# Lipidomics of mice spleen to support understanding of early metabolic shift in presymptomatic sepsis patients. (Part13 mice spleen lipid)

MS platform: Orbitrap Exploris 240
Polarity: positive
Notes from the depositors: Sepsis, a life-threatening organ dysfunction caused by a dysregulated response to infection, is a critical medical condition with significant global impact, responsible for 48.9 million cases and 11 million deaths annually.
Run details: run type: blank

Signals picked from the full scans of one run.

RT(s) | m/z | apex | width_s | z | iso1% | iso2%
1064 | 573.359 | 5.6e4 | 39 | - | - | -
1064 | 821.501 | 4.8e4 | 6 | - | - | -
1065 | 673.495 | 6.1e4 | 6 | - | - | -
1065 | 551.345 | 5.2e4 | 3 | - | - | -
1065 | 950.911 | 1.1e5 | 8 | 1 | 68 | -
1065 | 856.637 | 7.9e4 | 35 | - | - | -
1065 | 225.043 | 5.2e4 | 53 | - | - | -
1066 | 1006.975 | 9.2e4 | 9 | 1 | 86 | -
1066 | 801.585 | 7.6e4 | 4 | - | - | -
1066 | 933.694 | 6.5e4 | 7 | - | - | -
1066 | 300.202 | 6.4e4 | 40 | - | - | -
1066 | 955.867 | 6.0e4 | 5 | - | - | -
1066 | 659.514 | 5.1e4 | 19 | - | - | -
1066 | 436.261 | 4.9e4 | 10 | - | - | -
1067 | 850.252 | 5.9e4 | 7 | - | - | -
1067 | 557.348 | 5.8e4 | 92 | - | - | -
1067 | 549.918 | 4.8e4 | 11 | - | - | -
1067 | 808.593 | 6.9e4 | 6 | - | - | -
1067 | 876.639 | 6.8e4 | 3 | - | - | -
1067 | 643.151 | 6.3e4 | 32 | - | - | -
1067 | 604.791 | 6.0e4 | 8 | - | - | -
1067 | 837.620 | 5.2e4 | 5 | - | - | -
1068 | 743.546 | 6.3e4 | 21 | - | - | -
1068 | 1014.751 | 5.8e4 | 10 | - | - | -
1069 | 772.566 | 1.2e5 | 4 | - | - | -
1069 | 469.393 | 6.4e4 | 116 | - | - | -
1069 | 535.335 | 5.2e4 | 13 | - | - | -
1069 | 611.628 | 5.0e4 | 16 | - | - | -
1070 | 746.561 | 8.1e4 | 49 | - | - | -
1070 | 848.629 | 7.5e4 | 10 | - | - | -
1070 | 682.515 | 6.2e4 | 8 | - | - | -
1070 | 875.985 | 6.1e4 | 24 | - | - | -
1070 | 920.558 | 5.7e4 | 15 | - | - | -
1070 | 480.426 | 5.7e4 | 80 | - | - | -
1070 | 477.302 | 5.1e4 | 20 | - | - | -
1070 | 965.714 | 6.4e4 | 30 | - | - | -
1070 | 757.556 | 6.0e4 | 7 | - | - | -
1070 | 466.374 | 5.9e4 | 14 | - | - | -
1070 | 865.530 | 5.7e4 | 4 | - | - | -
1071 | 447.346 | 6.6e4 | 71 | - | - | -
